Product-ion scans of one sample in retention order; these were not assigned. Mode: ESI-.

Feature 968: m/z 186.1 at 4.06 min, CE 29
<pre>
186.1 / 52
170.9 / 53
168.0 / 575
166.9 / 999
165.9 / 445
154.9 / 210
153.9 / 88
153.0 / 44
148.8 / 130
147.9 / 606
146.8 / 371
145.9 / 123
140.9 / 190
136.0 / 53
135.0 / 99
128.8 / 50
124.9 / 380
123.9 / 463
122.8 / 159
121.9 / 98
116.9 / 99
115.9 / 186
110.8 / 66
92.9 / 279
91.8 / 217
90.9 / 226
90.0 / 51
88.9 / 70
</pre>

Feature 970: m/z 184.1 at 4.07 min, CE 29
<pre>
170.7 / 140
167.1 / 89
166.0 / 999
164.9 / 823
164.2 / 211
155.0 / 128
153.7 / 94
152.7 / 156
148.0 / 131
147.0 / 302
146.0 / 230
145.2 / 72
140.9 / 239
139.9 / 219
138.9 / 272
132.8 / 140
131.9 / 94
123.9 / 91
123.0 / 101
120.9 / 251
120.0 / 102
115.8 / 157
114.8 / 102
111.0 / 89
91.8 / 128
90.9 / 102
89.8 / 115
88.8 / 481
</pre>

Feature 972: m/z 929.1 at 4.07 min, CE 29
<pre>
920.3 / 278
912.9 / 461
910.1 / 240
900.1 / 315
898.0 / 212
896.6 / 230
895.8 / 999
893.7 / 140
885.9 / 496
884.1 / 100
867.5 / 334
866.5 / 175
853.7 / 240
843.4 / 109
816.5 / 118
812.4 / 222
749.2 / 909
733.6 / 269
604.6 / 408
</pre>

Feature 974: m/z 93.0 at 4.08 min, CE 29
<pre>
92.7 / 999
72.9 / 5
</pre>

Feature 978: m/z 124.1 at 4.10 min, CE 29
<pre>
123.9 / 582
105.8 / 40
104.8 / 137
103.9 / 107
96.8 / 45
92.9 / 52
91.8 / 77
90.8 / 112
79.6 / 884
78.5 / 53
61.7 / 999
59.9 / 31
</pre>

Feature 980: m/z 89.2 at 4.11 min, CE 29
<pre>
60.9 / 999
</pre>

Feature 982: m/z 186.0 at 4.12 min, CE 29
<pre>
186.0 / 62
168.0 / 384
166.8 / 999
165.9 / 362
154.9 / 131
153.9 / 47
152.8 / 46
148.9 / 100
147.9 / 368
146.9 / 373
146.0 / 147
140.9 / 164
135.8 / 47
134.9 / 104
124.9 / 180
123.8 / 356
122.9 / 184
121.8 / 118
116.9 / 60
115.8 / 173
114.9 / 62
110.8 / 46
103.2 / 37
92.8 / 157
91.8 / 261
90.9 / 200
89.9 / 93
88.9 / 68
</pre>

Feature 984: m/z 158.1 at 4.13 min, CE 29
<pre>
158.0 / 999
</pre>

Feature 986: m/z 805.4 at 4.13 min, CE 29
<pre>
774.4 / 283
773.4 / 999
682.3 / 36
</pre>

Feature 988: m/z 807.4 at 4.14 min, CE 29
<pre>
775.4 / 173
774.4 / 654
773.5 / 999
683.4 / 22
682.4 / 35
</pre>

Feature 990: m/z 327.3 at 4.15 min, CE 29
<pre>
310.3 / 39
309.2 / 193
292.3 / 95
291.2 / 543
273.2 / 51
247.2 / 63
240.1 / 21
239.1 / 150
230.0 / 124
229.0 / 999
227.1 / 36
221.2 / 158
212.1 / 52
211.0 / 464
210.0 / 23
209.1 / 176
197.1 / 24
193.1 / 38
185.2 / 30
183.1 / 30
177.0 / 27
171.0 / 215
165.0 / 33
155.1 / 37
</pre>

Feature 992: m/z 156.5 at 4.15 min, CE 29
<pre>
156.1 / 999
155.1 / 120
</pre>

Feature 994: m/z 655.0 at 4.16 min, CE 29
<pre>
327.3 / 999
</pre>

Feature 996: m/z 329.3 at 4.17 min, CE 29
<pre>
311.2 / 42
310.1 / 314
308.3 / 26
293.1 / 105
292.1 / 758
274.3 / 61
248.1 / 82
241.1 / 23
240.1 / 156
239.0 / 66
231.2 / 128
230.1 / 999
229.0 / 477
228.1 / 36
222.1 / 178
221.1 / 75
213.1 / 42
212.1 / 396
211.1 / 263
210.2 / 141
209.1 / 87
194.1 / 44
185.3 / 28
184.1 / 29
172.0 / 156
171.1 / 188
166.0 / 27
154.9 / 24
</pre>

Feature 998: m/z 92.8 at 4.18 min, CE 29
<pre>
92.8 / 999
59.9 / 1
</pre>

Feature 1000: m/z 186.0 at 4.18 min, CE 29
<pre>
186.0 / 42
168.1 / 439
166.9 / 999
165.9 / 480
165.0 / 47
154.8 / 150
154.0 / 54
149.0 / 122
148.0 / 420
146.9 / 380
146.0 / 144
142.0 / 57
140.9 / 154
134.9 / 56
125.0 / 213
124.0 / 398
122.9 / 104
121.9 / 120
121.1 / 64
116.9 / 113
115.7 / 218
114.8 / 45
110.7 / 38
93.9 / 54
92.8 / 155
91.7 / 269
90.8 / 173
89.8 / 83
</pre>

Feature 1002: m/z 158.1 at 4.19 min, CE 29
<pre>
158.1 / 999
157.3 / 256
</pre>

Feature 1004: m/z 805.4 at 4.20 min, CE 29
<pre>
774.5 / 392
773.5 / 999
772.5 / 291
771.6 / 61
760.3 / 22
730.4 / 59
729.5 / 121
728.6 / 58
683.4 / 24
682.3 / 68
651.4 / 24
650.3 / 42
</pre>

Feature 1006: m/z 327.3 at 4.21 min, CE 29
<pre>
310.2 / 60
309.2 / 278
307.1 / 40
292.2 / 91
291.3 / 424
273.3 / 48
257.1 / 26
247.2 / 61
240.0 / 23
239.0 / 128
230.2 / 55
229.1 / 457
221.1 / 82
213.1 / 28
212.2 / 28
211.1 / 184
210.5 / 45
209.2 / 82
203.1 / 20
201.1 / 156
200.0 / 26
197.2 / 26
183.2 / 22
172.0 / 101
170.9 / 999
155.0 / 32
124.9 / 22
</pre>

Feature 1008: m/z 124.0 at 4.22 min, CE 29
<pre>
123.9 / 553
120.9 / 23
105.8 / 25
104.9 / 183
104.0 / 140
96.8 / 21
93.0 / 22
91.8 / 69
90.7 / 61
80.8 / 53
79.7 / 753
61.8 / 999
61.1 / 66
59.8 / 70
</pre>

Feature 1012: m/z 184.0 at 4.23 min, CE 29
<pre>
184.2 / 81
170.8 / 182
166.0 / 999
164.9 / 540
155.0 / 145
153.9 / 90
152.8 / 149
147.9 / 121
146.9 / 264
146.0 / 333
144.9 / 145
140.9 / 175
139.9 / 208
138.8 / 250
133.7 / 99
132.8 / 198
132.0 / 90
123.0 / 104
121.0 / 159
120.0 / 74
115.8 / 123
114.8 / 111
110.4 / 75
92.8 / 82
91.7 / 103
90.6 / 78
89.9 / 111
88.8 / 504
</pre>

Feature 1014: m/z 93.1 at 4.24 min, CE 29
<pre>
92.8 / 999
73.0 / 7
62.0 / 1
</pre>

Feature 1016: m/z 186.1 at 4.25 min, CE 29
<pre>
167.9 / 420
166.9 / 999
165.8 / 341
164.8 / 40
155.9 / 61
155.0 / 93
153.9 / 57
148.9 / 151
147.9 / 352
147.0 / 363
146.0 / 129
141.0 / 164
139.9 / 55
135.8 / 82
135.0 / 54
124.9 / 232
123.9 / 379
122.9 / 144
121.8 / 225
116.8 / 89
115.9 / 148
110.6 / 91
103.8 / 55
92.9 / 256
91.9 / 224
90.8 / 162
89.9 / 55
88.9 / 50
</pre>

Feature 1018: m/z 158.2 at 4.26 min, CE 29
<pre>
158.1 / 999
157.2 / 203
</pre>

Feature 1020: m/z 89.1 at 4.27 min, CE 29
<pre>
88.8 / 999
87.8 / 96
</pre>

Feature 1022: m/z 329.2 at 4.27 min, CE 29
<pre>
312.3 / 186
311.2 / 999
309.4 / 34
294.1 / 28
293.2 / 108
275.1 / 21
213.1 / 47
195.1 / 91
184.2 / 50
183.0 / 436
145.0 / 34
</pre>

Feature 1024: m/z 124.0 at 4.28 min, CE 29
<pre>
123.8 / 775
105.9 / 44
104.7 / 177
103.7 / 53
92.8 / 24
91.8 / 79
90.6 / 102
79.6 / 741
78.9 / 67
61.6 / 999
59.9 / 62
</pre>

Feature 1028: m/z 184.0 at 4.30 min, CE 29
<pre>
171.0 / 85
167.0 / 98
165.8 / 999
164.9 / 648
155.0 / 122
154.0 / 89
147.9 / 123
147.0 / 218
145.9 / 333
144.8 / 110
141.0 / 206
139.9 / 164
138.9 / 262
133.9 / 70
132.9 / 158
131.8 / 71
123.9 / 76
122.9 / 160
121.8 / 71
120.8 / 95
119.8 / 171
115.9 / 82
91.7 / 80
90.7 / 152
89.8 / 118
88.8 / 569
87.7 / 68
68.6 / 87
</pre>

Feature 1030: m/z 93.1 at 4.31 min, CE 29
<pre>
92.8 / 999
73.0 / 4
72.0 / 1
</pre>

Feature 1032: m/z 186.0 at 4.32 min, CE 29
<pre>
186.1 / 65
169.0 / 47
168.0 / 492
167.0 / 999
165.9 / 393
165.0 / 65
154.9 / 139
153.8 / 98
149.0 / 111
148.0 / 432
147.0 / 406
145.8 / 210
141.0 / 193
135.8 / 79
134.9 / 93
125.0 / 263
124.0 / 382
122.8 / 163
122.0 / 136
116.9 / 87
115.9 / 170
114.9 / 73
103.9 / 66
92.8 / 218
91.9 / 280
90.8 / 171
90.0 / 127
88.8 / 95
</pre>

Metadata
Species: Nicotiana tabacum
Method: LC-MS negative ion mode, Thermo LTQ
Strain: White Burley
Material: leaf
Study: M-CMV infected Nicotiana tabacum
